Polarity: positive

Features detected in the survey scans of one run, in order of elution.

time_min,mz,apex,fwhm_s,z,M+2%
15.52,522.498,2.9e1,8,-,-
15.52,578.557,2.5e1,3,-,-
15.52,369.295,8.1e0,4,-,-
15.53,154.976,1.9e1,4,-,-
15.53,547.498,1.1e1,3,-,-
15.53,590.562,3.5e1,10,-,-
15.53,453.784,3.3e1,14,-,-
15.53,140.959,2.9e1,8,-,-
15.53,644.615,1.7e1,8,-,-
15.53,549.521,1.5e1,3,-,-
15.53,623.632,1.2e1,4,-,-
15.54,552.548,3.9e1,15,-,-
15.54,138.975,3.1e1,9,-,-
15.54,286.906,1.8e1,3,-,-
15.54,612.627,1.0e1,4,-,-
15.54,109.022,8.1e0,6,-,-
15.54,180.992,6.5e0,5,-,-
15.55,241.885,3.6e1,6,-,-
15.55,550.529,3.5e1,4,-,-
15.55,582.566,2.1e1,5,-,-
15.55,676.673,1.4e1,5,-,-
15.55,928.276,1.2e1,4,-,-
15.55,110.518,1.1e1,4,-,-
15.55,612.550,7.4e0,4,-,-
15.56,539.535,1.8e1,5,-,-
15.56,167.981,1.2e1,4,-,-
15.56,751.509,1.2e1,4,-,-
15.57,532.494,2.0e1,5,-,-
15.57,602.554,1.8e1,5,-,-
15.57,514.522,1.3e1,3,-,-
15.57,157.089,9.1e0,5,-,-
15.58,578.567,3.7e1,9,-,-
15.58,618.599,2.9e1,3,-,-
15.58,620.602,2.4e1,7,-,-
15.58,117.965,1.6e1,6,-,-
15.58,621.616,1.3e1,7,-,-
15.58,124.966,9.1e0,4,-,-
15.58,287.903,8.1e0,5,-,-
15.58,109.521,1.6e1,6,-,-
15.58,498.504,1.4e1,4,-,-
15.58,156.995,1.2e1,6,-,-
15.58,530.470,9.1e0,6,-,-
15.58,101.966,7.8e0,5,-,-
15.59,145.954,3.5e1,5,-,-
15.59,610.625,3.0e1,8,-,-
15.59,635.642,1.7e1,5,-,-
15.59,224.988,1.4e1,4,-,-
15.60,522.504,3.0e1,4,-,-
15.60,622.633,2.9e1,7,-,-
15.60,567.561,1.8e1,5,-,-
15.60,125.969,1.0e1,7,-,-
15.61,576.549,3.1e1,9,-,-
15.61,526.533,3.0e1,8,-,-
15.61,574.528,2.5e1,7,-,-
15.61,534.492,2.1e1,4,-,-
15.61,650.648,2.1e1,8,-,-
15.61,644.616,1.9e1,2,-,-
15.61,103.959,1.8e1,11,-,-
15.61,136.022,1.2e1,15,-,-
15.61,656.615,1.2e1,4,-,-
15.61,639.166,1.1e1,4,-,-
15.61,111.857,7.4e0,3,-,-
15.62,593.583,2.6e1,4,-,-
15.62,551.534,1.6e1,6,-,-
15.62,633.610,1.4e1,11,-,-
15.62,302.907,1.2e1,3,-,-
15.63,548.512,3.5e1,5,-,-
15.63,646.629,2.1e1,7,-,-
15.63,113.517,1.2e1,3,-,-
15.64,566.570,4.1e1,16,-,-
15.64,524.519,3.2e1,11,-,-
15.64,591.579,1.6e1,3,-,-
15.64,110.522,1.2e1,5,-,-
15.64,170.093,1.0e1,6,-,-
15.64,156.989,1.8e1,6,-,-
15.64,610.634,1.7e1,6,-,-
15.65,241.890,4.2e1,4,-,-
15.65,564.546,4.1e1,7,-,-
15.65,646.619,3.2e1,6,-,-
15.65,608.610,3.2e1,17,-,-
15.66,537.511,2.1e1,3,-,-
15.66,539.531,1.9e1,3,-,-
15.66,136.026,1.4e1,3,-,-
15.66,170.983,6.3e0,4,-,-
15.67,588.547,2.2e1,6,-,-
15.67,183.969,2.1e1,7,-,-
15.67,549.514,1.9e1,6,-,-
15.68,115.966,3.5e1,11,-,-
15.68,224.991,1.7e1,12,-,-
15.68,572.520,1.6e1,5,-,-
15.68,595.598,1.4e1,5,-,-
15.69,554.577,3.2e1,4,-,-
15.69,634.620,3.0e1,9,-,-
15.69,636.643,2.1e1,6,-,-
15.69,286.910,1.6e1,4,-,-
15.69,407.335,3.1e1,7,-,-
15.69,508.484,2.5e1,5,-,-
15.69,621.633,1.7e1,2,-,-
15.69,688.652,1.3e1,8,-,-
15.70,552.541,4.1e1,5,-,-
15.70,663.662,1.5e1,5,-,-
15.70,506.474,1.5e1,3,-,-
15.70,110.517,1.0e1,3,-,-
15.71,592.581,3.9e1,9,-,-
15.71,606.594,3.6e1,11,-,-
15.71,494.813,2.4e1,7,-,-
15.71,142.995,2.2e1,4,-,-
15.71,676.653,1.8e1,2,-,-
15.72,245.879,2.9e1,12,-,-
15.72,568.576,2.8e1,5,-,-
15.72,927.235,2.6e1,9,-,-
15.72,759.470,2.0e1,3,-,-
15.72,541.562,1.3e1,3,-,-
15.72,112.965,1.2e1,3,-,-
15.72,558.506,1.0e1,4,-,-
15.73,552.553,3.4e1,6,-,-
15.73,524.513,3.2e1,5,-,-
15.73,574.545,2.3e1,6,-,-
15.73,565.544,1.9e1,6,-,-
15.73,662.642,1.8e1,5,-,-
15.73,600.541,1.8e1,10,-,-
15.73,182.188,1.4e1,3,-,-
15.74,535.510,1.8e1,7,-,-
15.74,137.970,1.5e1,4,-,-
15.74,470.468,1.1e1,3,-,-
15.74,105.957,9.1e0,5,-,-
15.74,691.722,6.5e0,3,-,-
15.75,548.513,3.4e1,4,-,-
15.75,634.634,3.0e1,12,-,-
15.75,510.496,2.4e1,4,-,-
15.75,637.651,1.3e1,5,-,-
15.75,241.891,3.4e1,5,-,-
15.75,512.515,2.3e1,15,-,-
15.75,117.962,1.3e1,6,-,-
15.75,217.105,1.0e1,8,-,-
15.76,538.534,4.2e1,6,-,-
15.76,594.595,4.1e1,5,-,-
15.76,568.572,2.9e1,5,-,-
15.76,676.668,1.4e1,5,-,-
15.76,617.585,1.3e1,9,-,-
15.76,157.081,9.6e0,3,-,-
15.77,590.565,3.2e1,9,-,-
15.77,622.635,2.9e1,4,-,-
15.77,602.563,2.3e1,4,-,-
15.77,103.954,2.0e1,10,-,-
15.77,183.966,1.8e1,4,-,-
15.77,649.650,1.3e1,4,-,-
15.78,186.983,3.8e1,5,-,-
15.78,138.978,2.1e1,6,-,-
15.78,520.484,1.9e1,5,-,-
15.78,100.963,1.2e1,5,-,-
15.78,601.547,1.0e1,4,-,-
15.78,689.676,1.0e1,5,-,-
15.78,215.124,8.1e0,4,-,-
15.79,604.578,3.2e1,7,-,-
15.79,241.885,3.1e1,7,-,-
15.79,588.544,2.2e1,6,-,-
15.79,453.789,2.1e1,4,-,-
15.79,547.508,1.0e1,5,-,-
15.80,536.514,3.3e1,6,-,-
15.80,182.192,1.4e1,3,-,-
15.80,137.965,1.3e1,3,-,-
15.80,354.199,1.2e1,4,-,-
15.80,564.544,4.3e1,8,-,-
15.80,406.338,3.7e1,5,-,-
15.80,393.225,2.7e1,4,-,-
15.80,560.527,2.1e1,8,-,-
15.80,563.526,1.9e1,8,-,-
15.80,667.689,1.1e1,5,-,-
15.80,102.072,7.1e0,3,-,-
15.81,540.549,2.8e1,16,-,-
15.81,621.606,1.8e1,5,-,-
15.82,594.605,3.3e1,5,-,-
15.82,568.584,3.1e1,5,-,-
15.82,527.519,1.4e1,8,-,-
15.83,630.587,2.7e1,6,-,-
15.83,565.548,2.3e1,3,-,-
15.83,624.630,2.2e1,4,-,-
15.83,523.507,1.5e1,2,-,-
15.84,158.958,2.1e1,9,-,-
15.84,102.508,9.6e0,11,-,-
15.84,533.485,9.1e0,8,-,-
15.84,661.658,8.9e0,8,-,-
15.85,534.491,2.8e1,5,-,-
15.85,618.594,2.7e1,7,-,-
15.85,577.553,1.9e1,6,-,-
15.85,556.581,1.6e1,7,-,-
15.85,539.540,1.4e1,4,-,-
15.85,188.986,9.1e0,4,-,-
15.86,927.249,2.0e1,8,-,-
15.86,676.666,2.0e1,3,-,-
15.86,183.962,1.7e1,4,-,-
15.86,561.520,1.3e1,8,-,-
15.86,550.529,3.7e1,18,-,-
15.86,608.620,3.6e1,5,-,-
15.86,548.512,3.5e1,10,-,-
15.86,639.648,1.5e1,5,-,-
15.87,241.891,3.5e1,4,-,-
15.88,566.563,4.3e1,14,-,-
15.88,564.550,3.6e1,3,-,-
